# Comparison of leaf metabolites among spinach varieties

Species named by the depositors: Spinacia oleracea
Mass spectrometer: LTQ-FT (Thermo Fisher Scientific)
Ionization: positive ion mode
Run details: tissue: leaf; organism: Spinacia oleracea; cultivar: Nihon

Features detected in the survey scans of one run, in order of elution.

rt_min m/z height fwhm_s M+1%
51.26 304.645 4.6e3 16 -
51.29 376.032 3.9e4 32 -
51.29 1216.568 1.2e4 22 -
51.29 645.593 7.9e3 18 -
51.29 303.642 7.3e3 10 -
51.29 619.427 7.2e3 15 -
51.32 236.179 6.0e3 43 -
51.34 732.562 3.5e4 21 -
51.34 303.647 1.8e4 26 -
51.34 470.357 9.1e3 60 -
51.34 1123.744 7.7e3 39 -
51.34 438.379 6.1e3 13 -
51.34 1119.662 5.6e3 14 -
51.37 553.261 1.8e4 73 -
51.37 607.311 1.6e4 24 49
51.37 382.029 1.5e4 189 -
51.37 645.586 6.9e3 33 -
51.40 189.018 7.8e3 21 -
51.40 607.251 6.8e3 11 -
51.42 780.526 1.6e4 10 43
51.42 377.046 5.5e3 16 -
51.45 629.273 1.3e4 22 -
51.48 1215.565 1.6e4 27 -
51.48 377.032 5.4e3 26 -
51.50 609.264 3.3e4 84 -
51.50 304.641 1.5e4 124 -
51.50 1288.173 1.1e4 130 -
51.50 303.642 1.1e4 19 -
51.50 378.020 4.8e3 28 -
51.53 644.591 2.7e4 147 -
51.53 266.232 1.5e4 29 -
51.53 188.019 1.3e4 13 -
51.53 249.181 7.4e3 18 -
51.56 609.310 7.0e3 36 -
51.56 610.210 6.1e3 17 -
51.58 378.030 3.0e4 26 -
51.58 810.570 6.0e3 23 -
51.61 482.405 6.4e3 24 -
51.61 377.036 4.9e3 10 -
51.64 683.074 1.6e4 101 -
51.64 961.587 1.0e4 22 -
51.67 376.023 7.4e3 23 -
51.67 777.552 6.5e3 20 -
51.69 609.264 3.3e4 27 -
51.69 615.498 2.0e4 27 54
51.69 188.019 1.2e4 36 -
51.69 489.279 9.6e3 22 71
51.69 570.827 7.0e3 17 -
51.69 188.021 5.8e3 26 -
51.72 778.547 2.3e4 23 45
51.72 1101.723 1.3e4 15 -
51.72 1066.640 1.3e4 21 -
51.72 304.641 1.2e4 39 -
51.72 970.646 1.1e4 24 -
51.72 394.323 1.0e4 17 -
51.72 249.181 8.0e3 14 -
51.72 694.598 7.5e3 22 -
51.72 1125.621 7.2e3 44 -
51.72 304.637 6.8e3 41 -
51.75 541.281 1.1e4 29 -
51.75 1200.766 9.0e3 13 -
51.78 643.587 4.8e4 197 -
51.78 1286.169 1.7e4 163 -
51.78 699.595 1.1e4 105 -
51.78 380.023 7.4e3 120 -
51.81 376.043 3.3e4 7 -
51.81 378.026 2.2e4 181 -
51.81 1132.738 9.4e3 70 -
51.81 117.590 6.0e3 12 -
51.81 1122.648 3.1e3 12 -
51.83 189.018 8.6e3 22 -
51.83 713.575 7.8e3 21 -
51.89 666.603 3.9e4 176 -
51.89 561.841 5.6e3 16 -
51.89 653.571 4.8e3 16 -
51.92 376.029 3.0e4 177 -
51.92 811.072 9.8e3 28 -
51.92 104.162 6.7e3 12 -
51.95 1287.171 1.7e4 162 -
51.95 304.646 4.6e3 19 -
51.98 810.902 1.1e4 16 -
52.04 700.536 1.1e4 20 -
52.04 984.853 9.7e3 18 -
52.07 767.789 1.3e4 25 -
52.07 786.569 7.7e3 36 -
52.13 402.810 1.3e4 20 -
52.16 235.178 3.7e4 23 -
52.16 619.436 1.4e4 15 -
52.16 984.353 1.1e4 116 -
52.16 377.034 5.6e3 36 -
52.19 617.420 2.5e4 26 -
52.19 419.294 1.1e4 11 -
52.19 584.417 1.1e4 22 -
52.19 778.510 8.9e3 15 -
52.19 765.534 7.9e3 44 -
52.19 189.017 6.4e3 32 -
52.19 810.433 4.8e3 22 -
52.22 583.414 2.6e4 21 48
52.22 188.020 1.0e4 19 -
52.25 783.465 1.5e4 20 -
52.25 380.039 7.2e3 42 -
52.25 1118.661 4.7e3 11 -
52.28 585.431 1.4e4 17 -
52.28 1060.681 7.1e3 21 -
52.28 1200.763 6.9e3 23 -
52.31 601.425 2.4e4 19 57
52.31 188.019 1.3e4 13 -
52.31 780.525 9.6e3 7 -
52.31 1141.658 8.6e3 27 -
52.34 304.637 4.3e3 17 -
52.38 380.041 3.9e3 38 -
52.41 1125.618 5.0e3 39 -
52.44 612.208 6.2e3 44 -
52.44 570.827 6.1e3 28 -
52.44 852.393 6.0e3 17 -
52.47 394.325 5.1e3 12 -
52.50 1125.685 4.9e4 277 -
52.50 1123.613 2.0e4 207 65
52.50 553.596 1.9e4 19 -
52.50 553.930 8.3e3 37 -
52.50 249.181 7.5e3 19 -
52.50 984.854 7.3e3 25 -
52.50 1371.122 6.6e3 42 -
52.50 117.590 5.2e3 27 -
52.50 304.636 4.2e3 10 -
52.50 610.305 3.9e3 39 -
52.54 609.264 2.9e4 73 23
52.54 376.031 2.4e4 14 -
52.54 378.028 1.6e4 53 -
52.54 1122.646 5.3e3 19 -
52.54 208.039 5.0e3 17 -
52.54 304.645 4.3e3 35 -
52.57 304.644 4.5e3 23 -
52.60 970.611 6.9e3 17 -
52.60 985.354 6.3e3 29 -
52.63 403.312 9.3e3 40 -
52.63 769.486 9.0e3 57 -
52.63 778.511 7.2e3 14 -
52.63 541.281 7.0e3 31 -
52.63 1123.741 6.5e3 27 -
52.63 189.017 6.2e3 17 -
52.67 783.467 9.5e3 12 -
52.67 610.211 4.3e3 37 -
52.70 727.364 6.2e3 23 -
52.70 1101.724 5.7e3 15 -
52.70 235.165 3.9e3 19 -
52.70 378.020 3.1e3 12 -
52.73 1120.729 7.6e3 25 -
52.73 1495.688 7.5e3 45 -
52.76 379.043 3.7e3 14 -
52.79 1114.728 6.7e3 15 -
52.79 304.637 4.0e3 25 -
52.79 579.270 4.0e3 16 -
52.79 1118.665 2.8e3 17 -
52.83 767.455 7.0e3 51 -
52.83 189.018 6.6e3 14 -
52.83 713.574 6.3e3 35 -
52.83 117.590 5.6e3 19 -
52.83 810.433 4.5e3 15 -
52.86 810.902 8.9e3 12 -
52.86 280.248 8.3e3 53 -
52.86 570.325 8.3e3 35 67
52.86 684.077 7.3e3 46 -
52.86 1370.118 5.9e3 17 -
52.86 768.121 4.4e3 15 -
52.89 379.038 4.2e4 24 -
52.89 376.023 5.5e3 14 -
52.92 188.019 9.1e3 33 -
52.92 1060.683 5.0e3 25 -
52.92 561.843 4.7e3 13 -
52.92 625.275 4.3e3 21 -
52.96 394.317 5.2e3 19 -
53.02 377.047 3.3e3 28 -
53.05 236.179 4.6e3 34 -
53.11 235.166 3.6e3 11 -
53.14 376.030 2.1e4 76 -
53.14 982.649 1.4e4 16 -
53.14 1120.729 5.6e3 16 -
53.14 188.021 5.3e3 20 -
53.14 117.590 4.5e3 38 -
53.17 639.402 2.1e4 22 46
53.17 601.400 4.2e3 23 -
53.20 189.018 6.7e3 51 -
53.20 655.376 5.9e3 16 -
53.20 1133.741 3.9e3 11 -
53.23 299.706 1.2e4 14 -
53.23 617.401 8.9e3 23 43
53.23 394.237 8.3e3 19 -
53.23 379.031 2.9e3 39 -
53.26 236.184 3.3e4 11 -
53.26 376.032 2.5e4 7 -
53.26 1225.696 9.4e3 14 -
53.26 836.589 7.8e3 18 -
53.26 299.710 4.5e3 13 -
53.29 749.520 1.4e4 18 58
53.29 768.494 1.0e4 13 83
53.29 833.473 8.3e3 18 -
53.29 299.701 5.5e3 26 -
53.29 299.708 5.1e3 13 -
53.32 587.467 2.0e4 20 48
